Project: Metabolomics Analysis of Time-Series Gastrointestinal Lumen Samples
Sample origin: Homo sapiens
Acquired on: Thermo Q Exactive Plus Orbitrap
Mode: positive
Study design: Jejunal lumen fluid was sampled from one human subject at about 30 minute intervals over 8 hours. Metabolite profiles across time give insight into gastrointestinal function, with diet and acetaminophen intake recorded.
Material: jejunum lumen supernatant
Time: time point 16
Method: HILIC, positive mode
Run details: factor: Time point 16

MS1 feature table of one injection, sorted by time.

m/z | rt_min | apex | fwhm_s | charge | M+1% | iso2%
146.9808 | 9.01 | 3.4e5 | 103 | - | - | -
577.2720 | 9.01 | 3.3e5 | 4 | 1 | 31 | -
248.1246 | 9.01 | 2.7e5 | 3 | - | - | -
425.1651 | 9.01 | 2.6e5 | 5 | - | - | -
118.0654 | 9.03 | 2.3e6 | 13 | - | - | -
360.1510 | 9.03 | 1.5e6 | 4 | 1 | 13 | -
388.1824 | 9.03 | 9.5e5 | 5 | 1 | 14 | -
367.1598 | 9.04 | 5.8e5 | 3 | - | - | -
293.0851 | 9.04 | 4.6e5 | 3 | - | - | -
345.1777 | 9.04 | 3.6e5 | 4 | - | - | -
510.2208 | 9.05 | 3.4e5 | 3 | 1 | 20 | -
394.1708 | 9.05 | 1.8e6 | 3 | 1 | 16 | -
372.1886 | 9.05 | 1.1e6 | 3 | 1 | 17 | -
349.1115 | 9.05 | 7.2e5 | 4 | 1 | 14 | -
88.0759 | 9.06 | 2.6e6 | 9 | - | - | -
345.2254 | 9.06 | 5.7e5 | 3 | 1 | 7 | -
88.1123 | 9.06 | 5.4e5 | 18 | - | - | -
369.1391 | 9.06 | 4.1e5 | 3 | - | - | -
347.1570 | 9.06 | 3.1e5 | 4 | - | - | -
455.2261 | 9.07 | 7.6e5 | 3 | 1 | 20 | -
650.8559 | 9.07 | 4.3e5 | 3 | 2 | 78 | -
531.2423 | 9.07 | 2.7e5 | 3 | - | - | -
237.0910 | 9.08 | 7.9e5 | 3 | - | - | -
205.0826 | 9.08 | 7.0e5 | 3 | - | - | -
214.1488 | 9.08 | 6.0e5 | 2 | 1 | 13 | -
607.3216 | 9.08 | 5.0e5 | 3 | 2 | 66 | -
326.1832 | 9.08 | 3.6e5 | 4 | - | - | -
118.0865 | 9.09 | 1.9e6 | 6 | - | - | -
88.1123 | 9.09 | 5.8e5 | 3 | - | - | -
214.0299 | 9.09 | 4.2e5 | 3 | - | - | -
541.1751 | 9.09 | 3.0e5 | 5 | - | - | -
159.0768 | 9.09 | 2.6e5 | 4 | - | - | -
139.1233 | 9.10 | 1.8e6 | 10 | - | - | -
100.1123 | 9.10 | 5.2e5 | 9 | - | - | -
334.1617 | 9.10 | 4.2e5 | 3 | - | - | -
495.2187 | 9.10 | 2.6e5 | 3 | 1 | 38 | -
275.1358 | 9.11 | 2.1e6 | 3 | 1 | 10 | -
297.1178 | 9.11 | 1.9e6 | 3 | 1 | 10 | -
581.3055 | 9.11 | 1.4e6 | 4 | 1 | 29 | 5
586.3575 | 9.11 | 1.1e6 | 3 | 1 | 29 | -
293.6823 | 9.11 | 1.0e6 | 3 | 2 | 27 | -
116.1073 | 9.11 | 9.8e5 | 5 | - | - | -
509.1491 | 9.11 | 6.0e5 | 3 | 1 | 24 | -
283.1021 | 9.11 | 4.6e5 | 3 | - | - | -
237.0350 | 9.11 | 3.5e5 | 16 | - | - | -
580.3149 | 9.11 | 3.1e5 | 3 | 2 | 61 | -
442.2783 | 9.11 | 3.0e5 | 3 | 1 | 14 | -
276.1197 | 9.11 | 2.6e5 | 2 | - | - | -
569.3238 | 9.12 | 1.7e6 | 3 | 2 | 57 | -
319.1620 | 9.13 | 4.3e5 | 3 | 1 | 14 | -
356.1938 | 9.13 | 3.8e5 | 4 | 1 | 21 | -
133.0611 | 9.13 | 2.8e5 | 3 | - | - | -
341.1440 | 9.13 | 2.7e5 | 6 | - | - | -
77.0387 | 9.14 | 1.7e6 | 9 | - | - | -
497.1981 | 9.14 | 1.6e6 | 3 | 1 | 24 | -
475.2161 | 9.14 | 8.8e5 | 3 | 1 | 22 | -
245.0575 | 9.14 | 6.3e5 | 3 | - | - | -
256.0911 | 9.14 | 4.1e5 | 3 | - | - | -
806.3680 | 9.14 | 3.8e5 | 4 | 1 | 52 | -
249.1087 | 9.14 | 3.2e5 | 3 | - | - | -
421.1941 | 9.14 | 2.6e5 | 2 | - | - | -
223.0754 | 9.15 | 1.6e6 | 3 | 1 | 7 | 6
177.0875 | 9.15 | 1.4e6 | 3 | 1 | 8 | -
234.1094 | 9.15 | 3.6e5 | 3 | - | - | -
367.1221 | 9.16 | 3.7e5 | 4 | 1 | 20 | -
90.0916 | 9.17 | 6.9e5 | 13 | - | - | -
240.0962 | 9.17 | 6.5e5 | 2 | 1 | 10 | -
380.1551 | 9.17 | 2.6e5 | 3 | - | - | -
218.1141 | 9.17 | 1.8e6 | 3 | 1 | 9 | -
248.1248 | 9.17 | 1.5e6 | 3 | 1 | 12 | -
459.2937 | 9.17 | 9.2e5 | 3 | 1 | 26 | -
291.0695 | 9.17 | 7.6e5 | 3 | - | - | -
674.3502 | 9.17 | 2.8e5 | 3 | 2 | 58 | -
260.1977 | 9.18 | 1.6e6 | 4 | 1 | 13 | -
317.2193 | 9.18 | 4.8e5 | 4 | - | - | -
292.0858 | 9.18 | 3.6e5 | 3 | - | - | -
86.0965 | 9.18 | 3.4e5 | 1 | - | - | -
267.1018 | 9.18 | 2.7e5 | 3 | - | - | -
484.2526 | 9.19 | 1.7e6 | 3 | 1 | 20 | -
509.1490 | 9.19 | 1.4e6 | 3 | 1 | 16 | -
306.1602 | 9.19 | 4.5e5 | 4 | - | - | -
506.2346 | 9.19 | 4.4e5 | 3 | 1 | 22 | -
103.1232 | 9.20 | 2.8e5 | 3 | - | - | -
88.0759 | 9.21 | 2.4e6 | 8 | - | - | -
86.0966 | 9.21 | 6.0e5 | 3 | - | - | -
355.1233 | 9.21 | 5.8e5 | 3 | - | - | -
333.1412 | 9.21 | 5.3e5 | 3 | - | - | -
118.0654 | 9.22 | 2.3e6 | 7 | - | - | -
118.0865 | 9.22 | 2.1e6 | 6 | - | - | -
226.0803 | 9.23 | 9.9e5 | 3 | - | - | -
186.0879 | 9.23 | 7.2e5 | 2 | - | - | -
224.0594 | 9.23 | 3.5e5 | 4 | - | - | -
88.0760 | 9.24 | 2.4e6 | 2 | - | - | -
207.0981 | 9.24 | 1.9e6 | 4 | 1 | 7 | -
278.1541 | 9.24 | 1.3e6 | 3 | 1 | 9 | -
206.1525 | 9.24 | 1.1e6 | 5 | 2 | 25 | -
249.1087 | 9.24 | 1.0e6 | 3 | 1 | 10 | -
187.0718 | 9.24 | 9.1e5 | 3 | - | - | -
231.0987 | 9.24 | 6.6e5 | 5 | - | - | -
347.2300 | 9.24 | 4.7e5 | 3 | - | - | -
229.0803 | 9.24 | 4.5e5 | 3 | - | - | -
615.3476 | 9.24 | 3.4e5 | 3 | 1 | 31 | -
308.1774 | 9.24 | 2.7e5 | 3 | - | - | -
375.2361 | 9.24 | 2.6e5 | 3 | - | - | -
118.0867 | 9.25 | 2.1e6 | 2 | - | - | -
72.0810 | 9.25 | 1.9e6 | 7 | - | - | -
205.0825 | 9.25 | 1.4e6 | 5 | 1 | 8 | -
227.0645 | 9.25 | 4.4e5 | 5 | 1 | 10 | -
372.1885 | 9.25 | 2.9e5 | 5 | - | - | -
432.2828 | 9.25 | 2.7e5 | 3 | - | - | -
571.3214 | 9.26 | 1.3e6 | 4 | 1 | 27 | 8
286.1643 | 9.26 | 5.7e5 | 4 | 2 | 23 | -
552.1916 | 9.26 | 4.7e5 | 3 | 1 | 23 | -
351.1594 | 9.26 | 4.6e5 | 5 | 1 | 20 | -
274.1881 | 9.27 | 1.8e6 | 3 | 1 | 14 | -
340.1237 | 9.27 | 2.7e5 | 3 | - | - | -
347.1572 | 9.28 | 4.2e5 | 3 | - | - | -
462.1942 | 9.28 | 2.9e5 | 3 | 1 | 14 | -
369.1390 | 9.28 | 2.8e5 | 3 | - | - | -
234.1092 | 9.28 | 2.1e6 | 3 | 1 | 8 | -
255.1459 | 9.28 | 1.2e6 | 4 | 1 | 11 | -
256.0911 | 9.28 | 9.2e5 | 3 | - | - | -
270.1072 | 9.28 | 6.5e5 | 2 | - | - | -
185.0539 | 9.28 | 4.5e5 | 2 | - | - | -
356.1937 | 9.28 | 3.8e5 | 5 | - | - | -
468.1771 | 9.28 | 2.7e5 | 3 | - | - | -
305.1464 | 9.29 | 2.1e6 | 3 | 1 | 12 | -
163.0717 | 9.29 | 2.0e6 | 3 | 1 | 5 | -
139.1234 | 9.29 | 1.8e6 | 8 | - | - | -
327.1285 | 9.29 | 1.0e6 | 2 | - | - | -
90.0916 | 9.29 | 9.3e5 | 12 | - | - | -
122.0967 | 9.29 | 8.5e5 | 14 | - | - | -
319.1409 | 9.29 | 3.2e5 | 5 | - | - | -
346.1731 | 9.30 | 2.0e6 | 3 | 1 | 11 | -
83.0606 | 9.30 | 7.4e5 | 11 | - | - | -
239.1399 | 9.30 | 3.5e5 | 4 | - | - | -
320.1460 | 9.30 | 3.1e5 | 3 | - | - | -
88.0759 | 9.31 | 2.4e6 | 5 | - | - | -
137.0640 | 9.31 | 1.9e6 | 2 | - | - | -
389.2406 | 9.31 | 6.2e5 | 3 | 1 | 17 | -
750.3872 | 9.31 | 4.4e5 | 4 | 1 | 39 | 9
127.0393 | 9.32 | 1.5e6 | 2 | 1 | 7 | -
97.0286 | 9.32 | 1.4e6 | 2 | 1 | 6 | -
550.2358 | 9.32 | 1.1e6 | 3 | 1 | 22 | 9
175.1446 | 9.32 | 1.1e6 | 3 | 1 | 11 | -
407.2334 | 9.32 | 5.9e5 | 4 | 1 | 18 | -
275.1358 | 9.32 | 3.9e5 | 2 | - | - | -
349.1727 | 9.32 | 3.4e5 | 3 | - | - | -
375.6973 | 9.32 | 3.3e5 | 4 | 2 | 48 | -
522.2043 | 9.32 | 2.2e6 | 3 | 1 | 24 | 5
85.0286 | 9.32 | 2.1e6 | 3 | 1 | 4 | -
276.1198 | 9.32 | 1.8e6 | 3 | 1 | 9 | -
325.1138 | 9.32 | 1.6e6 | 3 | 1 | 13 | -
204.0985 | 9.32 | 1.6e6 | 3 | 1 | 12 | -
145.0499 | 9.32 | 8.0e5 | 3 | - | - | -
802.3441 | 9.32 | 7.7e5 | 3 | 2 | 78 | -
342.1404 | 9.32 | 7.2e5 | 3 | - | - | -
343.1246 | 9.32 | 7.1e5 | 3 | - | - | -
641.2343 | 9.32 | 7.0e5 | 4 | 1 | 24 | -
505.1777 | 9.32 | 4.6e5 | 3 | - | - | -
238.0387 | 9.32 | 3.4e5 | 5 | - | - | -
99.0443 | 9.32 | 3.2e5 | 3 | - | - | -
289.0927 | 9.32 | 3.0e5 | 3 | - | - | -
163.0606 | 9.32 | 2.6e5 | 3 | - | - | -
69.0337 | 9.33 | 3.7e5 | 3 | - | - | -
344.1395 | 9.34 | 2.2e6 | 3 | 1 | 13 | -
127.0393 | 9.34 | 1.8e6 | 3 | 1 | 6 | -
281.6593 | 9.34 | 1.2e6 | 4 | 2 | 27 | -
562.3112 | 9.34 | 8.8e5 | 3 | 1 | 26 | -
209.1291 | 9.34 | 8.4e5 | 4 | 1 | 12 | -
371.6911 | 9.34 | 7.0e5 | 3 | - | - | -
286.2133 | 9.34 | 6.4e5 | 3 | 1 | 16 | -
539.2955 | 9.34 | 3.7e5 | 3 | 1 | 31 | -
143.6103 | 9.34 | 3.5e5 | 4 | - | - | -
137.0640 | 9.35 | 2.6e6 | 4 | - | - | -
118.0865 | 9.35 | 2.4e6 | 7 | - | - | -
277.1039 | 9.35 | 9.4e5 | 3 | 1 | 17 | -
347.2299 | 9.35 | 8.9e5 | 3 | 1 | 16 | -
88.1123 | 9.35 | 5.8e5 | 17 | - | - | -
190.0828 | 9.35 | 4.2e5 | 3 | - | - | -
363.1518 | 9.35 | 3.1e5 | 3 | - | - | -
91.0584 | 9.35 | 2.9e5 | 8 | - | - | -
102.1280 | 9.36 | 1.8e6 | 14 | - | - | -
365.1677 | 9.36 | 3.6e5 | 3 | - | - | -
388.1827 | 9.36 | 3.1e5 | 3 | - | - | -
360.1510 | 9.36 | 5.1e5 | 3 | - | - | -
338.1833 | 9.37 | 2.6e6 | 3 | 1 | 18 | -
274.1882 | 9.37 | 1.1e6 | 4 | - | - | -
365.1064 | 9.37 | 5.8e5 | 3 | - | - | -
470.1869 | 9.37 | 4.4e5 | 2 | - | - | -
134.0451 | 9.37 | 2.9e5 | 8 | - | - | -
89.1075 | 9.38 | 1.5e6 | 1 | 1 | 8 | -
225.1240 | 9.38 | 1.1e6 | 6 | - | - | -
448.2051 | 9.38 | 1.1e6 | 2 | 1 | 21 | -
505.2268 | 9.38 | 9.5e5 | 3 | 1 | 20 | -
122.0967 | 9.38 | 8.6e5 | 4 | - | - | -
527.2077 | 9.38 | 3.6e5 | 2 | - | - | -
88.0759 | 9.39 | 2.5e6 | 7 | - | - | -
235.0933 | 9.39 | 4.4e5 | 3 | - | - | -
118.0654 | 9.40 | 2.3e6 | 10 | - | - | -
89.1075 | 9.40 | 2.3e6 | 2 | 1 | 5 | -
505.2612 | 9.40 | 5.2e5 | 2 | 1 | 29 | -
434.1880 | 9.40 | 2.1e6 | 3 | 1 | 18 | 4
462.2194 | 9.40 | 2.0e6 | 3 | 1 | 19 | 6
417.1613 | 9.40 | 6.0e5 | 3 | - | - | -
255.1083 | 9.40 | 5.3e5 | 3 | - | - | -
553.2180 | 9.40 | 3.9e5 | 3 | 1 | 11 | -
650.2636 | 9.40 | 3.6e5 | 2 | - | - | -
256.0912 | 9.41 | 6.4e5 | 3 | - | - | -
204.0985 | 9.41 | 5.0e5 | 2 | - | - | -
214.0300 | 9.41 | 4.0e5 | 4 | - | - | -
455.1173 | 9.41 | 3.7e5 | 3 | - | - | -
253.0862 | 9.41 | 3.1e5 | 4 | - | - | -
163.0718 | 9.41 | 2.7e5 | 3 | - | - | -
310.1770 | 9.42 | 2.1e6 | 4 | 1 | 17 | -
139.1233 | 9.42 | 1.5e6 | 2 | - | - | -
262.1042 | 9.42 | 1.4e6 | 3 | 1 | 15 | -
122.0967 | 9.42 | 7.6e5 | 2 | - | - | -
83.0605 | 9.42 | 7.0e5 | 2 | - | - | -
503.7526 | 9.42 | 6.0e5 | 3 | 2 | 57 | -
284.0862 | 9.42 | 2.7e5 | 2 | - | - | -
118.0865 | 9.43 | 2.2e6 | 5 | - | - | -
420.1888 | 9.43 | 6.8e5 | 3 | 1 | 24 | -
305.1464 | 9.44 | 1.6e6 | 3 | 1 | 10 | -
347.2299 | 9.44 | 1.3e6 | 5 | 1 | 18 | -
436.2414 | 9.44 | 8.3e5 | 6 | 1 | 21 | 20
550.2356 | 9.44 | 7.6e5 | 3 | 1 | 29 | -
327.1285 | 9.44 | 3.5e5 | 4 | - | - | -
285.1383 | 9.44 | 3.3e5 | 3 | - | - | -
97.0287 | 9.44 | 2.8e5 | 3 | - | - | -
312.1675 | 9.44 | 9.7e5 | 3 | 1 | 12 | -
325.1138 | 9.44 | 5.4e5 | 3 | 1 | 9 | -
280.0971 | 9.44 | 5.1e5 | 3 | - | - | -
85.0286 | 9.44 | 4.6e5 | 3 | - | - | -
569.2696 | 9.44 | 4.1e5 | 3 | 1 | 25 | -
641.2340 | 9.44 | 3.5e5 | 3 | 1 | 24 | -
127.0393 | 9.44 | 3.5e5 | 3 | - | - | -
88.0759 | 9.45 | 2.5e6 | 4 | - | - | -
305.1354 | 9.45 | 7.4e5 | 2 | 1 | 12 | -
83.0606 | 9.45 | 6.7e5 | 2 | - | - | -
72.0810 | 9.46 | 2.5e6 | 6 | - | - | -
118.0865 | 9.46 | 2.3e6 | 4 | - | - | -
139.1234 | 9.46 | 1.6e6 | 2 | - | - | -
214.1023 | 9.46 | 1.0e6 | 24 | - | - | -
490.7049 | 9.46 | 3.5e5 | 2 | 2 | 36 | -
390.2253 | 9.46 | 3.2e5 | 4 | - | - | -
90.0916 | 9.47 | 1.1e6 | 5 | 1 | 7 | -
397.2387 | 9.47 | 1.0e6 | 3 | 2 | 40 | -
161.1289 | 9.47 | 4.3e5 | 4 | - | - | -
214.0712 | 9.47 | 2.8e5 | 17 | - | - | -
88.1123 | 9.47 | 6.2e5 | 5 | - | - | -
491.2262 | 9.47 | 4.0e5 | 2 | 1 | 27 | -
365.1064 | 9.47 | 4.0e5 | 3 | - | - | -
343.1239 | 9.47 | 2.6e5 | 5 | - | - | -
276.1198 | 9.48 | 1.7e6 | 2 | 1 | 11 | -
284.0862 | 9.48 | 3.9e5 | 3 | - | - | -
298.1019 | 9.48 | 3.9e5 | 2 | - | - | -
258.1095 | 9.48 | 3.1e5 | 5 | - | - | -
221.0775 | 9.48 | 2.7e5 | 3 | - | - | -
118.0654 | 9.49 | 2.0e6 | 8 | - | - | -
766.3699 | 9.49 | 1.3e6 | 3 | 2 | 79 | -
510.7603 | 9.49 | 1.2e6 | 3 | 2 | 51 | -
122.0967 | 9.49 | 7.5e5 | 6 | - | - | -
134.1179 | 9.49 | 3.8e5 | 66 | - | - | -
773.3804 | 9.49 | 3.5e5 | 3 | 1 | 38 | -
446.2734 | 9.49 | 3.2e5 | 4 | 1 | 27 | -
380.2042 | 9.49 | 2.8e5 | 5 | 2 | 36 | -
110.0715 | 9.50 | 6.5e5 | 2 | - | - | -
235.0933 | 9.51 | 5.6e5 | 3 | - | - | -
115.1029 | 9.51 | 3.5e5 | 2 | - | - | -
234.1092 | 9.51 | 1.7e6 | 3 | - | - | -
256.0911 | 9.51 | 5.2e5 | 2 | - | - | -
291.1306 | 9.51 | 4.5e5 | 2 | - | - | -
451.1756 | 9.51 | 3.6e5 | 3 | 1 | 22 | -
193.0824 | 9.52 | 1.3e6 | 3 | 1 | 6 | -
205.1554 | 9.52 | 6.8e5 | 3 | - | - | -
375.2247 | 9.53 | 8.0e5 | 3 | 1 | 21 | -
214.1478 | 9.53 | 6.4e5 | 4 | - | - | -
214.0293 | 9.53 | 3.6e5 | 4 | 1 | 22 | -
418.1943 | 9.53 | 3.5e5 | 3 | - | - | -
190.0827 | 9.54 | 1.3e6 | 3 | - | - | -
212.0650 | 9.54 | 7.1e5 | 2 | - | - | -
283.1021 | 9.54 | 6.7e5 | 2 | - | - | -
173.0562 | 9.54 | 3.9e5 | 2 | - | - | -
188.1161 | 9.54 | 2.7e5 | 3 | - | - | -
110.0715 | 9.55 | 2.4e6 | 4 | 1 | 7 | -
220.0934 | 9.55 | 1.7e6 | 2 | 1 | 7 | -
261.1201 | 9.55 | 1.4e6 | 2 | 1 | 11 | -
587.3163 | 9.55 | 8.4e5 | 3 | 1 | 34 | -
83.0606 | 9.55 | 7.7e5 | 15 | - | - | -
242.0752 | 9.55 | 6.9e5 | 2 | - | - | -
542.3061 | 9.55 | 4.3e5 | 3 | - | - | -
178.0592 | 9.55 | 3.7e5 | 4 | - | - | -
202.0827 | 9.55 | 3.1e5 | 3 | - | - | -
574.2634 | 9.55 | 2.8e5 | 2 | - | - | -
183.0908 | 9.55 | 2.6e5 | 4 | - | - | -
160.1023 | 9.55 | 1.4e6 | 4 | - | - | -
115.1030 | 9.55 | 1.3e6 | 4 | - | - | -
214.0329 | 9.55 | 6.6e5 | 24 | - | - | -
386.1668 | 9.55 | 3.7e5 | 3 | 1 | 12 | -
428.1769 | 9.55 | 3.5e5 | 3 | - | - | -
114.0966 | 9.55 | 3.3e5 | 4 | - | - | -
157.0747 | 9.55 | 2.6e5 | 5 | - | - | -
88.0759 | 9.56 | 2.5e6 | 7 | 1 | 5 | -
404.2515 | 9.56 | 1.5e6 | 2 | 1 | 20 | -
406.1944 | 9.56 | 6.9e5 | 2 | - | - | -
550.2354 | 9.56 | 5.2e5 | 2 | - | - | -
72.0810 | 9.57 | 2.4e6 | 8 | - | - | -
118.0654 | 9.57 | 2.2e6 | 6 | - | - | -
413.2154 | 9.57 | 4.4e5 | 2 | - | - | -
234.1821 | 9.58 | 3.7e5 | 4 | - | - | -
409.7177 | 9.59 | 2.9e5 | 2 | - | - | -
102.1280 | 9.59 | 1.8e6 | 9 | - | - | -
197.1016 | 9.59 | 9.5e5 | 4 | - | - | -
371.2136 | 9.59 | 6.8e5 | 3 | - | - | -
523.3438 | 9.59 | 3.7e5 | 2 | - | - | -
514.2998 | 9.59 | 3.2e5 | 5 | - | - | -
356.2755 | 9.60 | 1.5e6 | 2 | 1 | 14 | -
130.0978 | 9.60 | 8.8e5 | 6 | - | - | -
116.0709 | 9.60 | 7.2e5 | 6 | - | - | -
158.0929 | 9.60 | 6.7e5 | 6 | - | - | -
114.0917 | 9.60 | 5.8e5 | 31 | - | - | -
70.0654 | 9.60 | 5.2e5 | 4 | - | - | -
183.1607 | 9.60 | 3.3e5 | 5 | - | - | -
111.0920 | 9.62 | 2.1e6 | 4 | - | - | -
220.0937 | 9.62 | 4.5e5 | 3 | - | - | -
214.0297 | 9.62 | 4.2e5 | 3 | - | - | -
118.0865 | 9.63 | 2.6e6 | 13 | - | - | -
139.1234 | 9.63 | 1.6e6 | 13 | - | - | -
257.1252 | 9.63 | 9.9e5 | 2 | - | - | -
175.1266 | 9.63 | 9.1e5 | 6 | - | - | -
116.1073 | 9.63 | 8.4e5 | 45 | - | - | -
329.1940 | 9.63 | 3.0e5 | 3 | - | - | -
175.1336 | 9.63 | 2.6e5 | 6 | - | - | -
527.1598 | 9.64 | 2.2e6 | 4 | 1 | 22 | 3
214.0999 | 9.64 | 1.1e6 | 23 | - | - | -
339.6650 | 9.64 | 8.5e5 | 3 | 2 | 37 | -
85.0286 | 9.64 | 6.2e5 | 2 | - | - | -
175.1631 | 9.64 | 5.5e5 | 3 | - | - | -
325.1139 | 9.64 | 4.7e5 | 3 | - | - | -
97.0287 | 9.64 | 4.6e5 | 2 | - | - | -
550.2356 | 9.64 | 4.3e5 | 2 | - | - | -
343.1246 | 9.64 | 4.0e5 | 2 | - | - | -
315.2034 | 9.64 | 3.6e5 | 5 | - | - | -
118.0656 | 9.65 | 2.1e6 | 5 | - | - | -
294.1619 | 9.65 | 1.0e6 | 3 | 2 | 33 | -
100.1123 | 9.65 | 5.5e5 | 50 | - | - | -
411.7465 | 9.65 | 4.7e5 | 3 | 2 | 34 | -
532.2739 | 9.65 | 3.0e5 | 5 | - | - | -
213.0989 | 9.65 | 2.5e6 | 5 | - | - | -
651.2839 | 9.65 | 9.3e5 | 2 | 1 | 26 | -
447.1079 | 9.65 | 6.4e5 | 3 | - | - | -
88.1123 | 9.65 | 6.1e5 | 22 | - | - | -
247.1044 | 9.65 | 5.9e5 | 3 | - | - | -
246.1822 | 9.65 | 5.2e5 | 4 | - | - | -
587.3162 | 9.65 | 5.0e5 | 3 | 1 | 33 | -
678.3219 | 9.65 | 2.9e5 | 3 | - | - | -
111.0920 | 9.66 | 2.2e6 | 2 | - | - | -
175.1123 | 9.66 | 6.6e5 | 2 | - | - | -
214.0358 | 9.66 | 4.8e5 | 5 | 1 | 13 | -
245.1697 | 9.66 | 4.3e5 | 5 | - | - | -
317.1942 | 9.66 | 3.7e5 | 5 | - | - | -
269.0865 | 9.66 | 2.8e5 | 2 | - | - | -
393.2101 | 9.66 | 2.6e5 | 2 | - | - | -
129.1026 | 9.67 | 2.1e6 | 3 | 1 | 8 | -
77.0387 | 9.67 | 1.9e6 | 29 | - | - | -
169.0952 | 9.67 | 1.5e6 | 3 | - | - | -
92.1312 | 9.67 | 1.0e6 | 3 | - | - | -
115.1030 | 9.67 | 5.9e5 | 6 | - | - | -
154.1571 | 9.67 | 5.0e5 | 3 | - | - | -
293.2192 | 9.67 | 5.0e5 | 3 | - | - | -
70.0654 | 9.67 | 4.0e5 | 3 | - | - | -
91.1250 | 9.67 | 3.4e5 | 2 | - | - | -
409.2331 | 9.67 | 2.7e5 | 4 | - | - | -
191.0773 | 9.68 | 2.9e5 | 3 | - | - | -
381.1892 | 9.69 | 7.6e5 | 7 | 1 | 20 | -
214.0335 | 9.69 | 7.2e5 | 7 | 1 | 9 | -
60.0448 | 9.69 | 6.6e5 | 20 | - | - | -
301.1879 | 9.69 | 4.6e5 | 3 | - | - | -
214.0703 | 9.69 | 2.8e5 | 7 | - | - | -
214.1440 | 9.69 | 4.2e5 | 6 | - | - | -
374.2157 | 9.69 | 3.4e5 | 3 | - | - | -
303.1130 | 9.69 | 3.1e5 | 3 | - | - | -
349.1371 | 9.69 | 2.8e5 | 3 | - | - | -
367.1735 | 9.70 | 1.2e6 | 4 | 1 | 18 | -
277.1152 | 9.70 | 5.4e5 | 3 | - | - | -
423.2209 | 9.70 | 4.2e5 | 2 | - | - | -
302.1356 | 9.70 | 3.5e5 | 3 | - | - | -
146.9808 | 9.70 | 2.9e5 | 13 | - | - | -
299.0971 | 9.70 | 2.8e5 | 3 | - | - | -
88.0759 | 9.71 | 2.6e6 | 6 | - | - | -
102.1280 | 9.71 | 1.9e6 | 8 | - | - | -
214.1023 | 9.71 | 1.0e6 | 25 | - | - | -
457.7598 | 9.71 | 2.8e5 | 2 | - | - | -
322.1253 | 9.71 | 2.7e5 | 2 | - | - | -
90.0916 | 9.72 | 1.5e6 | 6 | - | - | -
72.0779 | 9.72 | 4.7e5 | 3 | - | - | -
285.1203 | 9.72 | 2.9e5 | 4 | - | - | -
221.0775 | 9.73 | 6.0e5 | 3 | - | - | -
219.1539 | 9.73 | 2.9e5 | 5 | - | - | -
